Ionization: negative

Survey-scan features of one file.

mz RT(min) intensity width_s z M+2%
852.727 18.50 1.8e5 7 - -
931.028 18.50 1.7e5 6 - -
355.902 18.50 1.3e5 9 - -
98.025 18.50 1.3e5 7 - -
395.897 18.50 1.2e5 4 - -
646.792 18.50 1.2e5 13 - -
387.879 18.50 1.1e5 8 - -
654.301 18.50 1.1e5 5 - -
547.327 18.50 1.1e5 9 - -
73.728 18.50 1.1e5 23 - -
628.832 18.50 1.1e5 24 - -
161.952 18.50 8.5e4 7 - -
571.823 18.50 8.2e4 3 - -
97.527 18.50 7.6e4 7 - -
360.895 18.50 5.6e4 12 - -
233.155 18.52 6.8e4 7 - -
296.920 18.53 4.5e5 22 - -
309.952 18.53 4.0e5 20 - -
825.066 18.53 3.8e5 12 - -
203.987 18.53 3.5e5 34 - -
878.217 18.53 3.4e5 20 2 -
845.732 18.53 3.4e5 13 - -
931.196 18.53 3.1e5 16 - -
147.963 18.53 2.8e5 35 - -
150.963 18.53 2.7e5 34 - -
228.838 18.53 2.5e5 10 - -
866.725 18.53 2.3e5 7 - -
873.718 18.53 2.2e5 6 - -
188.870 18.53 1.8e5 17 - -
865.730 18.53 1.8e5 13 - -
400.651 18.53 1.5e5 11 - -
294.767 18.53 1.5e5 11 - -
334.731 18.53 1.4e5 10 - -
297.915 18.53 1.3e5 17 - -
257.922 18.53 1.2e5 10 - -
356.905 18.53 1.1e5 22 - -
612.749 18.53 1.0e5 6 - -
229.029 18.53 9.2e4 9 - -
93.861 18.53 9.1e4 16 - -
305.921 18.53 8.0e4 8 - -
286.891 18.55 2.9e5 19 - -
601.807 18.55 1.8e5 3 - -
288.888 18.55 1.0e5 22 - -
228.920 18.55 5.4e5 16 - -
162.953 18.55 4.9e5 19 - -
269.928 18.55 4.0e5 22 - -
315.403 18.55 3.7e5 3 2 -
163.015 18.55 3.1e5 12 - -
227.948 18.55 3.0e5 12 - -
229.024 18.55 2.9e5 16 - -
165.974 18.55 2.7e5 23 - -
984.181 18.55 2.1e5 13 - -
228.948 18.55 2.1e5 9 - -
505.849 18.55 1.9e5 14 - -
295.038 18.55 1.9e5 12 - -
156.955 18.55 1.8e5 23 - -
812.749 18.55 1.8e5 10 - -
655.293 18.55 1.8e5 9 - -
401.081 18.55 1.7e5 20 - -
335.060 18.55 1.5e5 21 - -
400.904 18.55 1.3e5 16 - -
228.914 18.55 1.3e5 6 - -
294.927 18.55 1.2e5 16 - -
363.887 18.55 1.0e5 22 - -
96.970 18.55 1.0e5 6 - -
83.726 18.55 1.0e5 22 - -
456.896 18.55 9.6e4 15 - -
271.946 18.55 9.5e4 28 - -
268.910 18.55 9.0e4 10 - -
294.877 18.55 8.1e4 7 - -
478.858 18.55 6.8e4 23 - -
390.924 18.55 5.8e4 28 - -
441.104 18.55 5.5e4 4 - -
262.920 18.55 4.6e4 4 - -
767.754 18.58 3.3e5 17 - -
335.399 18.58 2.6e5 8 - -
527.331 18.58 1.9e5 13 - -
87.974 18.58 1.4e5 13 - -
367.859 18.58 1.2e5 25 - -
403.878 18.58 1.2e5 22 - -
100.219 18.58 1.2e5 23 - -
697.443 18.58 1.0e5 15 - -
348.058 18.58 8.7e4 12 - -
614.305 18.59 1.1e5 17 - -
244.964 18.60 1.8e5 12 - -
768.088 18.60 1.5e5 7 - -
347.865 18.60 1.3e5 7 - -
182.924 18.60 1.1e5 13 - -
383.890 18.60 9.6e4 10 - -
85.030 18.60 9.3e4 12 - -
641.781 18.60 8.2e4 4 - -
337.905 18.60 6.0e4 4 - -
347.718 18.62 5.9e4 4 - -
162.967 18.62 4.4e5 6 - -
378.887 18.62 2.8e5 3 - -
162.906 18.62 2.7e5 12 - -
79.865 18.62 2.7e5 9 - -
838.398 18.62 2.6e5 12 - -
73.978 18.62 2.0e5 7 - -
188.872 18.62 1.7e5 12 - -
790.078 18.62 1.7e5 12 - -
122.932 18.62 1.6e5 10 - -
489.854 18.62 1.5e5 8 - -
294.772 18.62 1.4e5 9 - -
909.716 18.62 1.4e5 7 - -
377.911 18.62 1.4e5 9 - -
85.752 18.62 1.3e5 9 - -
334.734 18.62 1.3e5 6 - -
248.896 18.62 1.2e5 12 - -
139.000 18.62 9.2e4 15 - -
645.294 18.62 7.6e4 9 - -
555.828 18.62 6.3e4 7 - -
555.809 18.62 5.8e4 6 - -
167.961 18.65 3.6e5 41 - -
825.398 18.65 2.0e5 7 - -
720.771 18.65 1.9e5 20 - -
979.349 18.65 1.9e5 12 - -
81.991 18.65 9.5e4 9 - -
400.826 18.65 6.9e4 20 - -
483.875 18.65 6.6e4 7 - -
698.278 18.65 5.2e4 6 - -
615.808 18.65 5.1e4 4 - -
655.793 18.67 6.5e4 7 - -
838.732 18.67 2.2e5 9 - -
189.009 18.67 1.7e5 16 - -
732.430 18.67 1.7e5 7 - -
295.039 18.67 1.5e5 11 - -
355.902 18.67 8.3e4 6 - -
248.974 18.67 7.9e4 9 - -
439.863 18.67 7.7e4 6 - -
354.860 18.67 7.3e4 30 - -
269.041 18.67 6.2e4 3 - -
540.821 18.67 6.2e4 15 - -
438.867 18.67 5.7e4 3 - -
441.106 18.67 5.6e4 6 - -
354.893 18.67 5.1e4 9 - -
334.739 18.69 1.1e5 6 - -
400.662 18.69 9.4e4 10 - -
228.923 18.70 3.8e5 9 - -
182.989 18.70 1.4e5 15 - -
402.373 18.70 1.2e5 6 - -
139.002 18.70 8.2e4 24 - -
100.959 18.70 5.7e4 13 - -
228.921 18.72 4.6e5 18 - -
162.954 18.72 4.4e5 13 - -
860.388 18.72 2.1e5 6 - -
102.990 18.72 1.6e5 16 - -
228.843 18.72 1.4e5 10 - -
140.934 18.72 9.7e4 12 - -
101.013 18.72 8.0e4 15 - -
364.881 18.72 6.8e4 4 - -
191.951 18.75 9.2e4 10 - -
228.838 18.75 9.0e4 7 - -
865.731 18.75 8.6e4 7 - -
866.724 18.77 1.3e5 6 - -
334.870 18.77 9.6e4 9 - -
228.951 18.77 7.3e4 4 - -
697.110 18.77 5.1e4 3 3 -
564.794 18.77 3.9e4 4 - -
228.944 18.79 2.2e5 8 - -
334.914 18.79 1.2e5 9 - -
266.929 18.79 9.8e4 22 - -
306.922 18.79 9.2e4 25 - -
200.958 18.79 8.7e4 21 - -
232.925 18.79 6.5e4 9 - -
105.936 18.79 6.4e4 10 - -
412.887 18.79 5.2e4 20 - -
99.978 18.79 4.5e4 6 - -
122.971 18.82 3.2e5 7 - -
162.970 18.82 1.0e5 6 - -
156.955 18.82 8.3e4 9 - -
400.891 18.82 6.7e4 7 - -
303.903 18.82 4.3e4 8 - -
122.972 18.84 1.4e5 10 - -
162.903 18.84 1.2e5 13 - -
813.739 18.84 7.2e4 6 - -
188.869 18.84 6.9e4 6 - -
138.911 18.84 5.3e4 19 - -
419.867 18.84 4.6e4 3 - -
103.028 18.84 4.5e4 12 - -
878.713 18.87 1.0e5 9 - -
122.932 18.87 9.8e4 10 - -
114.936 18.87 4.2e4 41 - -
724.090 18.89 6.1e4 7 - -
246.930 18.89 5.0e4 8 - -
938.681 18.89 4.6e4 7 - -
534.816 18.89 3.8e4 7 - -
356.375 18.89 3.8e4 7 - -
726.752 18.92 1.7e5 9 - -
779.736 18.92 1.3e5 9 - -
843.388 18.92 8.4e4 6 - -
905.696 18.92 8.2e4 9 - -
852.716 18.92 7.9e4 9 - -
668.766 18.92 7.2e4 12 - -
885.700 18.92 7.0e4 7 - -
808.064 18.92 6.0e4 9 - -
759.412 18.92 5.9e4 12 - -
693.767 18.94 1.6e5 9 1 -
375.870 18.94 2.9e5 11 1 -
840.707 18.94 2.2e5 11 - -
640.783 18.94 1.7e5 10 1 -
946.673 18.94 1.6e5 8 - -
746.748 18.94 1.6e5 10 - -
799.732 18.94 9.8e4 10 - -
832.716 18.94 9.7e4 9 - -
701.754 18.94 9.2e4 8 - -
188.931 18.94 8.0e4 8 - -
122.932 18.94 6.4e4 9 - -
195.906 18.94 5.0e4 15 - -
794.734 18.94 5.0e4 7 - -
157.012 18.94 4.3e4 11 - -
272.883 18.94 3.9e4 17 - -
522.807 18.96 4.3e5 9 1 8
355.874 18.96 3.7e5 11 1 -
408.856 18.96 3.6e5 12 1 -
673.771 18.96 2.0e5 9 1 -
567.804 18.96 9.4e4 10 - -
461.838 18.96 6.1e4 9 - -
500.825 18.96 6.1e4 9 - -
432.874 18.96 4.1e4 9 - -
628.774 18.97 3.7e5 9 1 5
194.906 18.97 3.0e5 18 - -
562.801 18.97 2.6e5 11 - -
734.739 18.97 2.4e5 9 1 -
620.787 18.97 1.3e5 9 1 -
787.723 18.97 9.6e4 8 - -
284.899 18.97 9.1e4 13 - -
352.868 18.97 7.7e4 11 - -
587.799 18.97 7.0e4 11 - -
326.910 18.97 6.4e4 12 - -
180.959 18.97 4.5e4 11 - -
392.882 18.97 4.5e4 11 - -
893.688 18.97 4.4e4 8 - -
127.999 18.97 4.1e4 17 - -
681.758 18.99 1.1e5 6 1 -
595.786 18.99 6.4e4 8 - -
754.738 18.99 8.6e4 6 - -
114.934 18.99 8.6e4 27 - -
742.724 18.99 7.9e4 6 - -
118.927 18.99 5.8e4 17 - -
575.790 18.99 5.3e4 8 - -
689.745 19.01 8.1e4 6 1 -
648.770 19.01 7.9e4 6 - -
603.773 19.01 5.0e4 6 1 -
583.777 19.01 4.0e4 6 1 -
117.929 19.02 2.0e5 21 - -
644.748 19.02 1.7e5 7 1 11
110.025 19.02 1.6e5 54 - -
856.681 19.02 1.5e5 6 - -
363.861 19.02 1.3e5 7 1 -
383.857 19.02 1.1e5 8 1 -
220.945 19.02 8.7e4 9 - -
636.761 19.02 8.1e4 6 1 -
656.756 19.02 7.7e4 6 1 -
962.646 19.02 6.5e4 8 - -
351.874 19.02 5.5e4 12 - -
717.727 19.02 4.4e4 6 - -
342.884 19.02 4.2e4 17 - -
457.839 19.02 3.8e4 12 - -
578.775 19.04 1.3e5 8 - -
611.762 19.04 4.1e4 6 1 -
477.812 19.04 4.0e4 6 - -
591.764 19.04 4.0e4 6 - -
538.780 19.04 2.0e5 9 1 14
424.830 19.04 1.4e5 6 1 -
750.715 19.04 1.3e5 9 - -
288.896 19.04 9.8e4 11 - -
180.933 19.04 8.8e4 18 - -
872.655 19.04 8.3e4 8 - -
766.689 19.04 7.9e4 8 - -
286.917 19.04 7.5e4 11 - -
652.735 19.04 5.5e4 8 1 -
672.730 19.04 5.4e4 5 1 -
485.799 19.04 5.3e4 6 - -
978.620 19.04 4.9e4 6 - -
664.743 19.04 4.9e4 6 1 -
697.732 19.04 4.9e4 6 1 -
733.701 19.04 3.9e4 6 - -
472.809 19.06 2.5e5 10 1 19
312.876 19.06 1.0e5 14 - -
660.722 19.06 1.0e5 8 1 18
371.848 19.06 6.8e4 6 - -
619.749 19.06 4.7e4 5 1 -
391.843 19.06 3.9e4 8 - -
180.952 19.07 9.0e4 22 - -
594.748 19.07 8.6e4 8 - -
888.628 19.07 5.9e4 8 - -
668.708 19.07 5.1e4 6 1 -
758.702 19.07 4.9e4 6 - -
680.720 19.07 4.2e4 8 - -
713.705 19.07 3.8e4 6 - -
554.756 19.09 1.4e5 9 1 21
676.698 19.09 7.8e4 9 1 27
440.804 19.09 7.3e4 8 1 -
782.663 19.09 6.5e4 6 - -
156.952 19.09 5.1e4 22 - -
532.773 19.09 5.1e4 8 - -
904.602 19.09 4.7e4 6 - -
607.738 19.09 4.1e4 6 1 -
493.786 19.09 4.0e4 6 - -
615.727 19.09 3.9e4 6 1 -
448.791 19.11 3.7e5 11 1 21
488.783 19.11 2.0e5 9 - -
610.725 19.11 6.4e4 10 - -
490.781 19.11 4.0e4 10 - -
501.772 19.11 4.0e4 6 1 -
161.958 19.12 2.2e5 25 - -
798.637 19.12 8.1e4 6 - -
692.672 19.12 7.8e4 6 1 37
814.610 19.12 6.6e4 8 - -
626.698 19.12 4.6e4 13 - -
920.575 19.12 4.0e4 8 - -
506.755 19.14 4.4e4 12 - -
570.730 19.15 1.3e5 10 - -
304.870 19.15 7.5e4 18 - -
456.777 19.15 4.7e4 12 - -
382.819 19.17 4.7e5 13 - -
384.817 19.17 1.0e5 13 - -
302.891 19.17 4.4e4 24 - -
464.765 19.17 3.5e5 14 1 26
344.824 19.17 1.9e5 17 - -
504.757 19.17 1.6e5 12 - -
586.704 19.17 1.0e5 12 - -
548.746 19.17 5.8e4 11 - -
830.583 19.17 4.9e4 9 - -
98.949 19.17 4.3e4 9 - -
564.723 19.19 6.4e4 15 - -
588.702 19.19 4.4e4 12 - -
520.731 19.20 1.1e5 16 - -
200.942 19.20 7.7e4 28 - -
708.645 19.20 6.8e4 11 1 -
398.793 19.22 4.5e5 15 - -
480.738 19.22 3.0e5 22 1 37
320.844 19.22 2.1e5 17 - -
97.984 19.22 1.6e5 31 - -
400.791 19.22 1.2e5 17 - -
420.801 19.22 9.0e4 14 - -
442.783 19.22 6.5e4 11 - -
522.729 19.22 5.7e4 14 - -
724.619 19.22 5.2e4 14 1 71
404.827 19.22 4.8e4 6 - -
318.865 19.22 4.6e4 10 - -
282.888 19.22 4.5e4 17 - -
322.842 19.22 4.3e4 14 - -
848.559 19.22 4.3e4 9 - -
686.664 19.22 4.1e4 9 - -
846.560 19.22 4.0e4 15 - -
702.638 19.22 4.0e4 31 - -
602.678 19.24 9.1e4 17 1 61
117.019 19.25 5.2e5 22 - -
200.904 19.25 2.2e5 23 - -
162.948 19.25 1.6e5 33 - -
580.696 19.25 7.9e4 29 - -
114.980 19.25 5.7e4 25 - -
740.592 19.25 4.3e4 28 - -
862.533 19.25 4.0e4 29 - -
538.702 19.25 4.0e4 16 - -
196.927 19.25 4.0e4 22 - -
158.971 19.25 3.8e4 26 - -
620.652 19.27 5.1e4 26 - -
458.757 19.29 7.9e4 17 1 36
336.818 19.30 2.8e5 18 - -
360.798 19.30 2.0e5 20 1 14
119.002 19.30 1.9e5 26 - -
156.914 19.30 1.4e5 23 - -
177.932 19.30 1.2e5 23 - -
116.964 19.30 5.1e4 19 - -
190.036 19.30 4.7e4 51 - -
416.765 19.32 9.5e4 20 - -
338.816 19.32 8.5e4 17 - -
498.710 19.32 8.3e4 28 - -
240.858 19.32 4.7e4 20 - -
374.774 19.33 3.0e5 22 1 -
414.767 19.33 2.9e5 28 - -
74.968 19.33 1.4e5 31 - -
141.974 19.33 1.3e5 31 - -
718.611 19.33 4.7e4 25 - -
210.882 19.33 4.4e4 20 - -
496.712 19.35 1.9e5 28 - -
536.704 19.35 8.4e4 30 - -
618.654 19.35 8.3e4 28 - -
430.741 19.35 9.5e4 18 - -
116.956 19.35 4.6e4 12 - -
512.686 19.37 8.1e4 23 - -
376.772 19.38 1.1e5 24 - -
118.964 19.38 6.7e4 28 - -
432.739 19.38 4.9e4 16 - -
634.627 19.40 5.4e4 25 - -
436.775 19.40 9.8e4 17 - -
298.862 19.40 7.1e4 17 - -
260.906 19.40 6.4e4 23 - -
474.731 19.40 5.7e4 19 - -
598.668 19.40 4.1e4 19 - -
116.964 19.40 4.1e4 19 - -
596.670 19.43 7.0e4 24 - -
552.678 19.46 4.7e4 25 - -
134.048 19.46 4.5e4 51 - -
514.684 19.48 4.6e4 20 - -
244.906 19.53 3.2e5 3 - -
326.852 19.53 2.7e5 3 - -
310.878 19.53 2.0e5 5 - -
366.845 19.53 1.4e5 3 - -
448.791 19.53 1.4e5 3 - -
99.009 19.58 4.1e5 6 - -
99.009 19.69 3.9e5 6 - -
117.019 19.71 5.3e5 17 - -
504.757 19.77 4.9e4 22 - -
570.731 19.79 4.0e4 14 - -
117.929 19.82 2.1e5 14 - -
117.020 19.87 5.0e5 9 - -
99.009 19.87 4.2e5 11 - -
100.986 19.90 4.5e5 9 - -
117.929 19.92 2.5e5 6 - -
